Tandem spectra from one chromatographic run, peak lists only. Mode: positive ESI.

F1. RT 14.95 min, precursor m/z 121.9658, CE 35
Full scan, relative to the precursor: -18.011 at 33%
strong (>30%): 62.9115 62.9287 65.0857 67.8886 80.0490 81.1033 93.0568 94.0648 103.8484

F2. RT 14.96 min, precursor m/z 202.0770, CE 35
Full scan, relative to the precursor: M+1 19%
strong (>30%): 202.0769
weak (<5%): 53.9834 66.0888 87.9520 104.9595 185.1445

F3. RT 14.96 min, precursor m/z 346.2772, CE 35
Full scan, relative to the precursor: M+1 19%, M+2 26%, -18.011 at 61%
strong (>30%): 75.0257 93.0361 117.0722 286.2183 304.2291
medium (5-30%): 116.8905 157.8061 165.7959 171.0174 187.2263 255.1935 264.8636 322.7200

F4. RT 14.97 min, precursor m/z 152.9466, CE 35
strong (>30%): 61.9208 88.9898 102.0213 107.0002 108.0440 130.0164

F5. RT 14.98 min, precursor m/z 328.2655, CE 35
strong (>30%): 75.0256 89.0592 93.0361 98.9836
medium (5-30%): 117.0724 128.9003 283.1741

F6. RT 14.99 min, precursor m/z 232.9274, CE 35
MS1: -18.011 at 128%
strong (>30%): 56.1573 67.1138 79.1584 92.5834 105.4688 117.6351 138.6030 147.3353 147.3453 147.3530 147.3621 147.3707 147.3884 173.4615 173.8086 203.3066 225.9358

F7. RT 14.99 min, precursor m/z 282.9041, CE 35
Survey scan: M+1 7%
strong (>30%): 89.0593 97.0638 125.1684 145.9605 240.2587 256.7606 266.3175 281.2432

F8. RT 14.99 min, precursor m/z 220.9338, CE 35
strong (>30%): 90.9761
medium (5-30%): 59.9764 69.0440 74.0448 85.0000 187.0002

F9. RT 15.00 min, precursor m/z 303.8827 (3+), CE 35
strong (>30%): 173.4643 208.8821 226.8924 280.8665
medium (5-30%): 145.0304 150.1107 173.4553 177.9356 180.8871 190.8709 210.7357 212.2361 243.5556 262.8574 350.0659 602.0245 624.2551 819.8154

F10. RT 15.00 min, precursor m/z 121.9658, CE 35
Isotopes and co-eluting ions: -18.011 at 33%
strong (>30%): 62.9287 80.0488 85.8706 94.0647

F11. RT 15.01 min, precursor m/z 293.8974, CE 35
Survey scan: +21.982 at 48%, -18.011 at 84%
strong (>30%): 57.8562 60.1932 74.3117 77.7297 94.0528 172.1108 173.4569 173.4659
medium (5-30%): 61.6537 67.4875 73.4709 84.8512 88.4456 89.6037 182.4497 227.6350 265.3391 273.2557

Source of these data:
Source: Homo sapiens
Instrument: Obitrap ID-X Tribrid
Method: HILIC, positive ESI, metabolomics
Material: tibial bone
Time: 2-10 days (fresh, pre-placement)
Decomposition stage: Fresh
Clinical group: deceased body donor
Title: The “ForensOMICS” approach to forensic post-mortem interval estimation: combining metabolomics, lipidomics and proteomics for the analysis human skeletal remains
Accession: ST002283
